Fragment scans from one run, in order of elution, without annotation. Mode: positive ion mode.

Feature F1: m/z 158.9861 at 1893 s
58.9611 / 582
76.9334 / 5322
90.9769 / 2895
94.9437 / 1456
97.9915 / 855
116.0020 / 489
117.9595 / 9999
118.9674 / 307
135.9699 / 1323
158.9858 / 1216

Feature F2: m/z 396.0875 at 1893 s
62.9823 / 1708
104.0085 / 1193
104.9924 / 3789
132.9870 / 1293
144.0391 / 1072
172.0339 / 832
216.0238 / 3706
286.0887 / 510
336.0655 / 9999
396.0866 / 5000

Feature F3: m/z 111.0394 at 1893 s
78.9994 / 1545
88.0046 / 9999
97.0098 / 1942

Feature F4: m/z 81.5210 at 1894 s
53.0393 / 5014
54.0345 / 9999
56.9654 / 7269
67.0297 / 1578
67.0420 / 1327
79.0546 / 8341

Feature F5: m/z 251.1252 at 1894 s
56.9161 / 350
56.9653 / 768
59.0498 / 623
64.9779 / 1982
95.0858 / 602
127.8449 / 450
162.9408 / 841
193.0838 / 453
233.1878 / 530
251.1242 / 9999

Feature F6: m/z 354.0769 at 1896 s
62.9823 / 1600
104.0085 / 934
104.9925 / 2539
132.9871 / 9867
146.0185 / 1302
216.0241 / 1699
226.0676 / 1143
244.0786 / 3733
336.0654 / 2632
354.0762 / 9999

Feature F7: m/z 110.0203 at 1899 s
68.9938 / 262
69.0453 / 1086
69.8978 / 269
72.9375 / 417
77.9992 / 5371
82.0656 / 219
87.0044 / 9999
90.9480 / 247
96.0097 / 483
110.0202 / 372

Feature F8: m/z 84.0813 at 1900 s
55.0549 / 163
56.0502 / 2242
57.0535 / 139
57.0706 / 57
67.0547 / 188
82.0656 / 57
84.0811 / 9999

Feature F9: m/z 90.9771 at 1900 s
65.0392 / 1786
73.0781 / 1303
73.0846 / 9999
85.1206 / 322
90.9772 / 295

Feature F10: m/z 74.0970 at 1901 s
56.0502 / 4162
57.0342 / 1627
57.0454 / 500
57.0705 / 151
74.0969 / 9999

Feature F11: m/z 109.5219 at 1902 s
69.0452 / 978
72.9376 / 373
74.9981 / 373
77.9992 / 5112
82.0653 / 309
87.0043 / 9999
89.0086 / 382
90.9481 / 323
96.0096 / 356
98.0138 / 554

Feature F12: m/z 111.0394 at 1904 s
78.9994 / 1682
88.0046 / 9999
97.0098 / 2142

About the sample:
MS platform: Q Exactive Plus
Run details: run type: blank
Dataset: acute stage Chagas disease carnitine treatment, large intestine (negative mode)
Accession: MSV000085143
